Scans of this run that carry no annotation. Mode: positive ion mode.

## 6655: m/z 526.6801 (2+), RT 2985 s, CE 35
> 181.051 = 0.04
> 310.122 = 0.27
> 388.382 = 0.11
> 397.340 = 0.03
> 410.138 = 0.06
> 415.303 = 0.05
> 424.495 = 0.03
> 443.668 = 0.03
> 452.881 = 1.00
> 461.839 = 0.79
> 488.676 = 0.13
> 489.361 = 0.05
> 517.368 = 0.26
> 595.281 = 0.03
> 724.319 = 0.08
> 742.173 = 0.27
> 743.308 = 0.07
> 744.389 = 0.02

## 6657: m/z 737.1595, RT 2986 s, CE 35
> 271.102 = 0.79
> 403.209 = 0.02
> 489.263 = 0.01
> 519.143 = 0.20
> 561.243 = 0.04
> 587.209 = 0.02
> 605.111 = 1.00
> 651.095 = 0.06
> 719.260 = 0.01

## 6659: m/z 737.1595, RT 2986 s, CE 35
> 271.141 = 0.75
> 272.200 = 0.02
> 403.295 = 0.03
> 489.180 = 0.01
> 519.176 = 0.18
> 520.194 = 0.01
> 561.291 = 0.04
> 587.231 = 0.01
> 605.138 = 1.00
> 606.133 = 0.06
> 651.131 = 0.07
> 693.189 = 0.01
> 719.135 = 0.01

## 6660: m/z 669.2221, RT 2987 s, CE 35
> 281.097 = 0.10
> 321.215 = 0.15
> 327.289 = 0.10
> 339.184 = 0.17
> 357.118 = 1.00
> 515.408 = 0.08
> 522.261 = 0.08
> 527.742 = 0.16
> 539.549 = 0.23
> 548.688 = 0.17
> 549.872 = 0.08
> 609.356 = 0.09
> 624.677 = 0.18
> 633.504 = 0.11
> 637.389 = 0.08
> 650.422 = 0.37
> 651.413 = 0.39
> 656.958 = 0.10

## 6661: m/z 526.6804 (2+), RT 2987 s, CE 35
> 181.027 = 0.03
> 310.120 = 0.20
> 388.355 = 0.12
> 397.331 = 0.03
> 410.304 = 0.08
> 415.180 = 0.04
> 424.478 = 0.03
> 444.323 = 0.03
> 452.857 = 1.00
> 461.854 = 0.83
> 488.925 = 0.23
> 517.347 = 0.21
> 595.340 = 0.03
> 613.250 = 0.04
> 724.232 = 0.05
> 742.204 = 0.23
> 743.278 = 0.07
> 752.137 = 0.03

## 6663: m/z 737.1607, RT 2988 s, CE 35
> 271.132 = 0.66
> 272.232 = 0.02
> 403.203 = 0.03
> 489.183 = 0.01
> 519.176 = 0.16
> 561.215 = 0.05
> 587.303 = 0.01
> 605.182 = 1.00
> 606.155 = 0.06
> 651.130 = 0.06
> 693.252 = 0.01
> 719.176 = 0.02

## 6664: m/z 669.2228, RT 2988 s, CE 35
> 299.114 = 0.09
> 308.997 = 0.09
> 321.127 = 0.09
> 339.269 = 0.35
> 348.142 = 0.06
> 357.188 = 1.00
> 437.030 = 0.14
> 484.750 = 0.07
> 489.540 = 0.06
> 510.171 = 0.08
> 595.721 = 0.07
> 602.846 = 0.08
> 606.539 = 0.10
> 624.459 = 0.09
> 632.347 = 0.10
> 633.109 = 0.14
> 650.456 = 0.60
> 651.463 = 0.19

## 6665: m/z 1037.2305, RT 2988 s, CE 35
> 510.125 = 0.50
> 595.379 = 0.34
> 625.210 = 0.34
> 770.218 = 0.58
> 857.648 = 0.50
> 908.626 = 1.00
> 1019.596 = 0.42

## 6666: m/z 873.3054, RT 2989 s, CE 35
> 272.299 = 0.01
> 384.351 = 0.09
> 564.276 = 0.81
> 565.288 = 0.03
> 566.339 = 0.01
> 600.261 = 0.03
> 693.358 = 0.08
> 700.398 = 0.03
> 726.227 = 0.09
> 742.396 = 0.01
> 744.261 = 1.00
> 797.508 = 0.03
> 798.431 = 0.09
> 829.094 = 0.03
> 854.421 = 0.02
> 855.427 = 0.12

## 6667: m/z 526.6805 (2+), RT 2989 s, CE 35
> 310.105 = 0.23
> 388.263 = 0.14
> 397.363 = 0.03
> 410.306 = 0.10
> 415.342 = 0.05
> 424.301 = 0.04
> 443.682 = 0.05
> 452.693 = 0.98
> 453.316 = 0.29
> 461.826 = 1.00
> 488.681 = 0.18
> 489.306 = 0.05
> 517.340 = 0.23
> 595.253 = 0.04
> 724.312 = 0.05
> 742.243 = 0.22
> 743.309 = 0.05
> 752.302 = 0.04

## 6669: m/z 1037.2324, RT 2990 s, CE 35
> 497.216 = 0.42
> 501.770 = 0.32
> 748.537 = 0.50
> 788.015 = 0.35
> 907.641 = 1.00
> 931.660 = 0.39
> 1018.886 = 0.84

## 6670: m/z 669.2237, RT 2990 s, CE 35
> 304.971 = 0.06
> 307.232 = 0.10
> 339.180 = 0.26
> 357.162 = 1.00
> 399.292 = 0.07
> 475.474 = 0.06
> 511.526 = 0.06
> 514.391 = 0.15
> 524.626 = 0.06
> 556.166 = 0.10
> 603.199 = 0.07
> 604.386 = 0.07
> 607.466 = 0.06
> 632.340 = 0.09
> 633.267 = 0.13
> 650.387 = 0.26
> 651.395 = 0.32
> 659.998 = 0.07

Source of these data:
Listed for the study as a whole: Petroselinum crispum, blank sample
Instrument: LTQ-FT (Thermo Fisher Scientific)
Sample: tissue: root; treatment: cultivation shelf grown, 34S labeled; cultivar: Paramount
Project: LC-MS analysis of parsley
